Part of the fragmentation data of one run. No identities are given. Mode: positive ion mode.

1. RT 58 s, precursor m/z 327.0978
170.023[100.0%];299.104[58.7%];281.094[38.9%];186.019[33.4%]
188.035[24.0%];232.025[21.5%];214.017[19.3%];171.028[17.6%]
300.104[14.3%];168.009[12.2%];204.031[9.1%];212.021[9.0%]
170.050[7.5%];216.048[7.4%];282.091[7.4%];297.111[7.2%]
196.015[6.9%];233.029[6.7%];280.088[5.5%];186.044[5.3%]
187.060[5.3%];109.033[5.2%];169.033[5.2%];203.143[5.2%]
238.084[5.2%];270.923[5.2%];207.029[5.1%];108.926[5.1%]

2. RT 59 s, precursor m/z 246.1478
136.073[100.0%];151.074[63.5%];170.048[42.5%];142.067[35.4%]
188.059[27.3%];160.078[25.4%];152.036[22.3%];96.081[15.9%]
206.066[14.0%];114.090[12.5%];133.063[11.2%];199.110[9.7%]
153.070[9.5%];174.044[8.6%];154.082[7.2%];192.054[6.2%]
98.023[6.2%];124.086[5.9%];112.846[5.6%];140.016[5.2%]
153.044[5.2%];141.010[4.9%];168.030[4.9%];146.061[4.8%]
162.078[4.8%];222.005[4.7%];115.982[4.6%];97.063[4.5%]

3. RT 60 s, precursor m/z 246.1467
136.073[100.0%];151.075[61.1%];170.046[45.8%];188.058[30.7%]
152.037[26.8%];96.084[18.3%];142.067[15.5%];160.078[15.1%]
206.068[14.9%];199.111[14.5%];114.093[13.0%];133.062[9.9%]
171.054[7.4%];143.077[7.3%];152.071[6.6%];113.966[6.0%]
187.038[5.8%];199.148[5.7%];174.104[5.6%];112.043[5.5%]
153.069[5.3%];160.106[5.2%];105.070[5.1%];118.068[5.0%]
223.070[4.7%];138.145[4.7%];207.069[4.7%];134.862[4.6%]

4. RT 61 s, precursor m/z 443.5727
300.107[100.0%];299.101[57.1%];170.023[42.2%];282.092[40.2%]
215.032[40.0%];214.010[38.8%];232.027[35.9%];377.033[32.3%]
251.054[32.1%];333.104[31.1%];233.042[28.4%];396.038[27.7%]
152.034[24.1%];219.053[23.9%];281.098[23.4%];302.098[22.7%]
186.020[20.7%];171.024[20.0%];172.041[19.5%];328.094[18.3%]
366.034[18.3%];347.013[17.8%];337.025[17.6%];179.048[17.1%]
283.094[16.9%];341.661[16.9%];250.937[16.6%];373.963[16.6%]

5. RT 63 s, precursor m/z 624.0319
622.028[100.0%];540.004[12.6%];477.988[4.6%];558.014[4.1%]
393.969[3.3%];475.991[2.9%];455.984[2.5%];413.975[2.1%]

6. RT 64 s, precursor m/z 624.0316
622.029[100.0%];540.004[12.2%];477.987[5.8%];558.014[3.9%]
393.968[3.8%];455.986[2.7%];475.993[2.6%];624.031[2.4%]
413.975[2.4%];415.969[2.1%]

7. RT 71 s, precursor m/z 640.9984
602.020[100.0%];136.071[26.7%];603.026[20.0%];540.006[16.2%]
637.965[16.2%];518.015[14.4%];486.953[12.5%];382.922[11.0%]
456.005[11.0%];338.903[10.8%];403.092[10.7%];549.944[10.7%]
268.937[10.5%];522.001[10.5%];300.986[10.3%];264.005[10.2%]
369.884[10.2%];386.110[10.2%];309.949[9.8%];360.248[9.8%]
387.897[9.8%];274.933[9.7%];439.977[9.7%];214.022[9.5%]
582.013[9.5%];470.768[9.3%];599.993[9.3%];317.066[9.2%]

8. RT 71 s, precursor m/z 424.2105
198.042[100.0%];216.053[96.5%];234.063[31.7%];311.125[23.6%]
170.047[7.6%];217.056[7.2%];329.136[5.0%];152.037[4.9%]
206.070[4.0%];312.130[3.6%];235.065[3.5%];218.050[3.5%]
199.047[3.3%];283.130[2.9%];188.057[2.8%];265.120[2.6%]

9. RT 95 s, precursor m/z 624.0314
622.028[100.0%];540.004[12.5%];477.987[4.9%];558.013[3.9%]
475.991[3.1%];393.968[3.0%];455.984[2.7%];624.030[2.3%]
413.974[2.2%];331.951[2.1%];415.971[2.0%]

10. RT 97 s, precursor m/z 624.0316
622.029[100.0%];540.004[12.5%];477.988[4.7%];558.014[4.1%]
393.968[2.7%];475.992[2.6%];455.986[2.3%];624.031[2.2%]
413.975[2.1%]

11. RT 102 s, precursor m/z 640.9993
602.023[100.0%];393.966[20.6%];540.007[17.6%];604.034[17.6%]
542.002[16.8%];603.066[16.6%];522.544[14.1%];603.017[13.4%]
637.965[13.4%];520.000[13.0%];332.987[11.6%];455.996[11.6%]
145.018[11.3%];339.932[11.3%];579.986[10.9%];521.996[10.6%]
582.018[10.2%];619.948[10.2%];276.980[10.1%];354.945[10.1%]
481.996[10.1%];271.928[9.9%];336.872[9.9%];227.896[9.7%]
232.974[9.7%];352.933[9.7%];413.980[9.7%];514.812[9.7%]

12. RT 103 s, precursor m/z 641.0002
602.019[100.0%];603.022[21.0%];637.973[16.9%];604.044[10.2%]
518.002[10.1%];197.198[10.0%];258.968[9.6%];337.996[9.6%]
622.021[9.4%];617.974[9.3%];259.013[9.1%];298.989[8.8%]
455.980[8.8%];415.980[8.5%];462.472[8.5%];441.784[8.4%]
598.071[8.4%];414.004[8.3%];329.959[8.1%];630.979[8.1%]
308.928[8.0%];334.952[8.0%];573.365[8.0%];435.987[7.7%]
188.015[7.3%];211.038[7.1%];287.940[7.1%];345.049[7.1%]

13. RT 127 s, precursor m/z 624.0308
622.028[100.0%];540.004[12.1%];477.988[5.0%];558.015[3.7%]
393.969[2.9%];475.991[2.8%];624.031[2.6%];455.984[2.4%]

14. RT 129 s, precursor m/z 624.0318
622.028[100.0%];540.004[12.0%];477.987[4.4%];558.014[3.8%]
393.968[3.8%];475.991[2.8%];455.984[2.6%];624.032[2.4%]
415.970[2.2%]

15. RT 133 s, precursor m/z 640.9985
602.018[100.0%];603.025[18.2%];582.028[12.6%];637.979[12.0%]
408.084[9.3%];435.987[8.7%];371.971[8.0%];540.012[7.9%]
315.087[7.3%];517.996[7.3%];344.883[7.1%];395.968[7.0%]
352.026[6.7%];508.750[6.7%];538.010[6.5%];276.943[6.3%]
433.004[6.3%];455.989[6.3%];622.037[6.3%];329.149[6.0%]
522.013[5.9%];624.033[5.9%];267.950[5.8%];334.177[5.8%]
457.991[5.8%];603.186[5.8%];393.969[5.6%];396.894[5.6%]

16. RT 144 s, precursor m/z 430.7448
169.132[100.0%];136.078[61.1%];197.124[30.3%];318.140[21.5%]
248.160[19.4%];155.082[19.1%];130.088[18.9%];129.104[18.1%]
283.151[17.4%];114.952[17.2%];129.069[16.3%];101.073[15.9%]
225.123[15.7%];238.044[15.7%];200.900[15.1%];401.175[15.1%]
148.110[14.8%];367.037[14.6%];169.092[14.4%];193.047[14.4%]
211.067[14.4%];252.143[14.4%];313.103[14.4%];189.903[14.0%]
199.070[14.0%];412.235[14.0%];240.923[13.5%];332.943[13.5%]

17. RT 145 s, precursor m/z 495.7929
199.178[100.0%];261.155[64.4%];185.088[50.1%];373.170[39.8%]
254.114[39.4%];129.102[37.9%];244.126[31.7%];272.122[30.2%]
267.128[29.3%];356.162[27.8%];161.093[25.0%];374.170[23.6%]
139.086[23.4%];147.114[23.0%];374.236[23.0%];296.206[22.3%]
209.090[21.4%];167.078[21.2%];187.147[21.0%];226.116[21.0%]
189.086[20.8%];157.095[20.1%];198.120[19.9%];240.137[17.9%]
375.236[17.7%];228.097[17.5%];284.165[16.8%];101.005[16.4%]

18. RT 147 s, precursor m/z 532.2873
532.287[100.0%];229.126[49.1%];175.118[31.5%];158.092[30.7%]
287.140[22.1%];146.063[20.1%];255.116[19.2%];136.075[17.7%]
227.111[17.0%];183.114[15.2%];187.106[14.8%];261.091[14.8%]
116.073[14.3%];289.136[14.3%];246.156[14.2%];269.002[14.2%]
155.080[13.3%];288.144[13.0%];329.402[12.8%];343.662[12.6%]
115.114[12.1%];209.091[12.0%];239.125[12.0%];444.667[11.8%]
186.085[11.6%];382.684[11.6%];405.762[11.6%];110.071[11.5%]

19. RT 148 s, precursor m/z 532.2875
532.289[100.0%];175.117[62.6%];229.127[23.1%];342.207[20.5%]
146.064[16.3%];287.139[13.6%];115.085[11.2%];186.122[9.9%]
185.133[8.8%];158.093[8.6%];112.085[7.8%];269.133[7.5%]
213.132[7.0%];227.107[6.5%];193.135[6.2%];385.240[6.2%]
167.081[5.8%];273.981[5.7%];246.152[5.6%];130.032[5.5%]
157.130[5.4%];230.129[5.4%];181.041[5.3%];104.053[5.2%]
115.104[5.2%];451.889[5.2%];153.022[5.1%];187.110[5.0%]

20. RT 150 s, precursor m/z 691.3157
540.004[100.0%];602.016[88.7%];378.197[58.9%];622.021[58.6%]
199.109[51.1%];169.133[39.5%];231.044[36.5%];201.117[36.0%]
658.331[33.1%];601.313[30.9%];147.113[29.8%];326.166[29.8%]
295.176[29.0%];378.708[28.5%];477.985[28.5%];582.009[28.0%]
312.151[27.4%];498.681[26.9%];293.100[26.3%];551.208[26.1%]
433.229[25.3%];471.190[25.3%];141.100[24.2%];433.993[23.9%]
227.098[23.7%];519.995[23.4%];272.004[23.1%];463.169[22.9%]

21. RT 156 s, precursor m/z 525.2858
525.286[100.0%];222.118[21.6%];267.116[17.5%];253.141[14.7%]
139.008[14.5%];129.104[13.1%];328.111[12.1%];406.207[12.1%]
154.025[11.8%];202.119[11.8%];332.219[11.8%];474.220[11.2%]
282.131[11.1%];312.182[10.9%];393.007[10.9%];110.069[10.7%]
258.145[10.7%];272.155[10.7%];523.635[10.7%];120.081[10.6%]
151.977[10.6%];228.019[10.6%];311.919[10.6%];323.015[10.6%]
211.101[10.4%];204.068[10.2%];213.017[10.2%];227.102[10.2%]

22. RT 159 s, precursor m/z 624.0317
622.028[100.0%];540.004[11.5%];477.987[5.1%];558.014[4.2%]
393.968[3.8%];475.991[3.1%];455.985[2.5%];624.031[2.3%]
413.975[2.0%]

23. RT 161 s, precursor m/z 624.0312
622.029[100.0%];540.004[11.8%];477.987[5.2%];558.013[3.6%]
393.968[3.1%];475.992[2.9%];413.974[2.3%];455.984[2.2%]
624.030[2.1%]

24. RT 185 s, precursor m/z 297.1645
238.000[100.0%];207.989[85.9%];179.994[43.7%];226.001[38.3%]
239.996[33.2%];181.079[24.8%];211.063[18.3%];97.063[13.7%]
209.991[11.8%];198.006[11.5%];239.000[11.5%];227.997[10.3%]
229.072[10.3%];133.060[10.0%];109.983[9.2%];238.047[9.2%]
123.081[9.1%];139.006[8.4%];145.991[8.4%];106.081[8.3%]
177.125[8.3%];193.030[8.2%];114.091[7.8%];123.993[7.7%]
239.168[7.7%];96.988[7.6%];117.955[7.6%];153.008[7.5%]

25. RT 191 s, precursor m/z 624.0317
622.028[100.0%];540.004[11.9%];477.987[5.3%];558.013[3.6%]
475.991[2.6%];393.969[2.4%];624.031[2.4%];455.986[2.3%]

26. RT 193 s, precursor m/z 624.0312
622.028[100.0%];540.004[11.1%];477.987[4.5%];558.013[4.2%]
455.986[3.1%];475.992[3.0%];393.969[2.9%];624.031[2.2%]
331.952[2.1%]

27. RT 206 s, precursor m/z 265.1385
133.064[100.0%];207.032[99.2%];225.041[79.5%];243.052[72.4%]
105.069[64.7%];189.020[52.5%];145.031[36.9%];107.085[27.1%]
226.044[20.9%];151.077[19.8%];161.996[18.3%];134.065[17.5%]
180.008[17.1%];179.013[15.0%];265.138[13.5%];190.022[12.9%]
181.012[12.1%];208.035[11.5%];211.005[11.5%];108.085[11.4%]
209.035[10.6%];241.007[9.8%];248.049[9.8%];146.035[9.7%]
91.054[9.3%];103.053[8.5%];244.052[8.4%];227.049[7.7%]

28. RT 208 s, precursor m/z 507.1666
225.042[100.0%];133.063[94.8%];243.051[83.2%];207.032[80.7%]
189.021[72.8%];375.108[39.8%];357.098[37.4%];339.088[21.5%]
105.067[16.3%];208.037[13.9%];283.072[12.1%];298.063[12.0%]
190.025[11.9%];282.066[11.9%];328.080[11.7%];376.109[11.7%]
226.049[11.5%];300.081[9.9%];379.078[9.4%];320.113[9.3%]
206.989[8.3%];265.139[8.1%];300.151[8.0%];284.069[7.9%]
278.938[7.8%];416.191[7.8%];145.038[7.5%];150.003[7.3%]

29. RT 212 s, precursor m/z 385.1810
255.117[100.0%];121.062[46.5%];181.082[35.9%];183.061[33.1%]
179.105[30.4%];295.147[19.6%];225.043[19.3%];123.041[17.6%]
179.062[16.0%];164.081[15.7%];180.110[14.8%];197.078[14.5%]
137.056[14.3%];256.128[13.3%];189.022[13.0%];195.097[12.5%]
247.078[11.6%];243.050[10.8%];150.057[10.6%];145.131[10.0%]
155.050[9.8%];144.084[9.4%];151.142[9.4%];124.042[9.3%]
302.188[9.3%];179.001[9.1%];264.995[9.1%];335.010[9.1%]

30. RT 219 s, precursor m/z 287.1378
175.014[100.0%];147.113[16.3%];148.120[11.0%];176.017[9.7%]
151.005[9.4%];231.076[8.8%];137.994[7.9%];153.825[7.9%]
115.050[7.7%];109.102[7.6%];197.080[7.5%];213.990[7.5%]
105.075[7.4%];149.038[7.3%];203.036[7.2%];136.975[7.1%]
253.142[6.9%];189.039[6.8%];220.049[6.7%];110.076[6.6%]
139.067[6.6%];161.096[6.6%];221.026[6.6%];233.076[6.6%]
161.060[6.5%];176.975[6.5%];154.939[6.3%];162.915[6.2%]

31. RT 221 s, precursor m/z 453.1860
453.185[100.0%];225.114[7.6%];148.074[7.4%];271.172[6.6%]
168.970[6.5%];316.143[6.4%];408.217[6.4%];426.293[6.4%]
225.040[6.3%];139.004[6.1%];160.911[6.1%];395.965[6.1%]
127.044[6.0%];137.094[6.0%];184.070[6.0%];201.041[6.0%]
160.095[5.8%];183.060[5.8%];223.091[5.8%];251.118[5.8%]
451.264[5.8%];190.029[5.7%];207.132[5.7%];229.899[5.7%]
290.144[5.7%];341.205[5.7%];237.140[5.6%];97.966[5.5%]

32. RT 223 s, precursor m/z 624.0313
622.028[100.0%];540.004[13.3%];477.987[6.0%];558.015[4.2%]
393.968[3.0%];455.984[2.8%];475.991[2.6%];624.030[2.3%]
413.973[2.1%]

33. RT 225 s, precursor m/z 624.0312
622.028[100.0%];540.004[12.7%];477.987[4.8%];558.014[3.6%]
393.969[3.4%];475.991[2.8%];624.032[2.2%];455.985[2.2%]
413.975[2.0%]

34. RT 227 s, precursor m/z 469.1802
469.182[100.0%];133.064[37.2%];320.115[11.7%];266.148[10.1%]
261.033[9.9%];279.151[9.9%];313.125[9.9%];319.113[9.1%]
248.053[8.8%];467.265[8.7%];260.048[8.6%];171.033[8.3%]
243.994[8.3%];262.116[8.3%];161.022[8.2%];125.023[8.1%]
149.088[8.1%];380.169[8.1%];179.104[8.0%];239.088[8.0%]
111.041[7.8%];139.009[7.8%];243.026[7.8%];393.138[7.8%]
433.290[7.8%];199.134[7.7%];321.122[7.7%];293.170[7.5%]

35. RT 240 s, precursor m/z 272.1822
195.133[100.0%];151.146[66.2%];167.140[46.3%];109.099[40.9%]
149.131[33.6%];139.073[33.2%];107.086[32.4%];137.094[31.3%]
196.138[27.2%];151.109[24.3%];135.079[19.6%];135.115[19.1%]
111.081[18.1%];255.154[18.0%];153.087[17.5%];123.114[17.2%]
125.095[17.2%];191.140[17.1%];195.162[16.6%];119.090[15.1%]
140.993[14.7%];95.085[13.9%];193.155[13.8%];139.111[13.2%]
237.142[12.9%];109.066[12.8%];168.142[12.8%];134.107[10.8%]

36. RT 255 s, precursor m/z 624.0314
622.028[100.0%];540.004[12.3%];477.987[5.1%];558.015[4.2%]
455.984[2.8%];475.992[2.7%];393.968[2.6%];624.031[2.4%]
415.970[2.0%]

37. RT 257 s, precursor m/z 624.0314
622.029[100.0%];540.005[12.7%];477.987[5.3%];558.014[4.4%]
393.968[3.5%];455.985[3.2%];475.991[3.1%];624.031[2.3%]
413.975[2.0%]

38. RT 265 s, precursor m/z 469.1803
133.063[100.0%];469.182[81.9%];319.113[43.3%];133.084[22.6%]
169.048[19.4%];134.065[17.2%];467.165[17.1%];236.144[13.1%]
198.053[13.0%];213.064[13.0%];146.976[12.8%];228.046[12.3%]
266.026[12.1%];199.078[11.9%];351.206[11.9%];299.124[11.5%]
267.099[11.4%];311.976[11.4%];318.104[11.4%];121.838[11.2%]
124.044[11.0%];209.001[11.0%];237.150[11.0%];337.197[11.0%]
187.008[10.8%];312.151[10.8%];195.066[10.5%];200.055[10.5%]

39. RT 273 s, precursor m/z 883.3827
453.185[100.0%];454.190[36.8%];522.985[11.6%];436.066[11.3%]
162.101[11.1%];233.108[11.0%];636.088[10.8%];207.049[10.5%]
520.060[10.4%];280.022[10.2%];371.204[10.2%];533.142[10.2%]
473.048[9.9%];133.085[9.6%];177.094[9.6%];229.083[9.6%]
231.146[9.6%];322.069[9.6%];140.040[9.4%];141.055[9.3%]
506.127[9.3%];620.102[9.3%];284.034[9.1%];467.088[9.1%]
497.338[9.1%];567.284[9.1%];753.086[9.1%];510.191[8.8%]

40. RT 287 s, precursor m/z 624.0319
622.028[100.0%];540.005[12.2%];477.987[5.3%];558.014[4.2%]
393.968[3.6%];475.991[3.0%];624.030[2.6%];455.986[2.5%]
541.005[2.2%];415.970[2.1%]

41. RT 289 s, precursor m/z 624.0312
622.029[100.0%];540.004[12.2%];477.987[5.1%];558.014[4.3%]
475.991[3.1%];393.969[2.9%];624.032[2.6%];455.985[2.5%]
413.975[2.5%]

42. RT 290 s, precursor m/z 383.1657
175.014[100.0%];331.129[64.0%];231.075[24.5%];275.066[23.0%]
189.022[9.6%];227.046[7.0%];263.195[6.4%];278.001[6.4%]
118.124[6.3%];98.950[6.1%];313.199[6.1%];159.085[5.9%]
247.928[5.6%];332.134[5.6%];219.212[5.5%];156.980[5.4%]
267.164[5.4%];283.104[5.3%];101.060[5.2%];140.982[5.2%]
324.940[5.2%];199.151[5.2%];248.982[5.2%];141.020[5.0%]
344.094[4.9%];209.036[4.8%];220.099[4.8%];297.990[4.8%]

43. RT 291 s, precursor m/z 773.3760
331.129[100.0%];387.192[65.4%];388.193[16.3%];332.133[16.1%]
175.014[8.7%];275.067[5.8%];231.076[4.8%];389.197[3.2%]
333.136[2.7%]

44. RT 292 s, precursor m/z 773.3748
331.129[100.0%];387.191[67.2%];332.131[25.9%];175.013[14.4%]
388.193[12.9%];231.077[7.1%];389.201[5.4%];275.064[4.4%]
437.192[3.7%];227.052[3.0%];371.135[2.9%];416.041[2.9%]
333.135[2.8%];622.031[2.8%];539.146[2.5%];439.156[2.4%]
439.214[2.4%];286.734[2.4%];346.124[2.3%];386.239[2.3%]
332.088[2.3%];471.665[2.3%];129.098[2.2%];479.172[2.2%]
689.034[2.2%];329.048[2.1%];409.173[2.1%];450.201[2.1%]

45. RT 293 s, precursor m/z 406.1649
331.130[100.0%];175.014[66.0%];332.128[21.1%];333.132[19.7%]
231.076[18.8%];387.193[13.1%];275.065[12.6%];283.104[11.0%]
147.118[10.0%];243.085[9.7%];257.082[9.5%];276.078[9.1%]
227.041[8.9%];390.062[8.9%];193.036[7.8%];331.983[7.7%]
200.959[7.6%];129.105[7.4%];193.017[7.3%];212.899[7.3%]
321.214[7.2%];227.087[7.1%];323.945[7.1%];353.953[7.0%]
269.061[6.9%];361.956[6.9%];101.059[6.8%];149.050[6.8%]

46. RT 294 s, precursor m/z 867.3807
453.165[100.0%];437.191[26.3%];454.170[24.0%];438.199[10.5%]
455.167[9.9%];453.232[5.0%];439.196[4.6%];184.070[3.2%]
456.175[2.9%];608.996[2.5%];453.278[2.4%];477.959[2.3%]
297.147[2.2%];490.715[2.2%];449.172[2.2%];281.247[2.1%]
352.056[2.1%]

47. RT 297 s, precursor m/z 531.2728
119.086[100.0%];133.064[14.3%];263.126[10.1%];120.088[9.2%]
135.079[8.1%];129.054[2.6%];118.086[2.6%];117.070[2.2%]
107.085[2.0%]

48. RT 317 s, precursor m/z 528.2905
229.142[100.0%];352.148[29.0%];157.085[28.5%];155.105[24.0%]
129.054[18.8%];185.115[17.7%];180.137[17.4%];230.146[14.6%]
198.147[14.5%];109.100[14.0%];143.069[10.8%];173.118[10.2%]
116.047[9.7%];171.099[9.5%];211.132[8.4%];278.113[8.3%]
266.150[8.3%];254.174[8.3%];158.089[7.6%];245.138[7.2%]
296.125[7.0%];353.152[6.8%];200.139[6.6%];197.045[6.2%]
168.172[5.9%];108.085[5.6%];168.041[5.2%];334.140[5.0%]

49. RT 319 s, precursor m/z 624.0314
622.028[100.0%];540.005[13.3%];477.987[5.8%];558.014[4.5%]
475.991[3.7%];393.970[3.5%];455.985[2.9%];624.031[2.3%]

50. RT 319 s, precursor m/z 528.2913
229.141[100.0%];129.053[30.3%];155.104[28.9%];352.151[26.0%]
230.148[21.9%];353.159[19.0%];184.069[18.3%];197.039[17.7%]
200.137[15.6%];180.137[14.5%];278.113[13.5%];333.060[12.6%]
228.132[12.4%];99.001[11.2%];299.165[10.7%];127.089[10.6%]
257.209[10.6%];157.085[10.4%];164.930[10.3%];155.008[10.1%]
160.126[10.1%];135.081[10.0%];185.118[9.8%];229.071[9.8%]
245.134[9.8%];52.900[9.5%];348.062[9.3%];387.264[9.3%]

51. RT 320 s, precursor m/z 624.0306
622.029[100.0%];540.004[13.4%];477.987[4.7%];558.015[3.9%]
475.992[3.0%];393.969[3.0%];455.987[2.7%];624.031[2.3%]
415.971[2.2%]

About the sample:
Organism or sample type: Homo sapiens
Acquired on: maXis
Study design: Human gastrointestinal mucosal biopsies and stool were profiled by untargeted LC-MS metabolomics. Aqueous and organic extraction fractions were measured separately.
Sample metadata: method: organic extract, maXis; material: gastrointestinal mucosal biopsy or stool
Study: Human dataset
Accession: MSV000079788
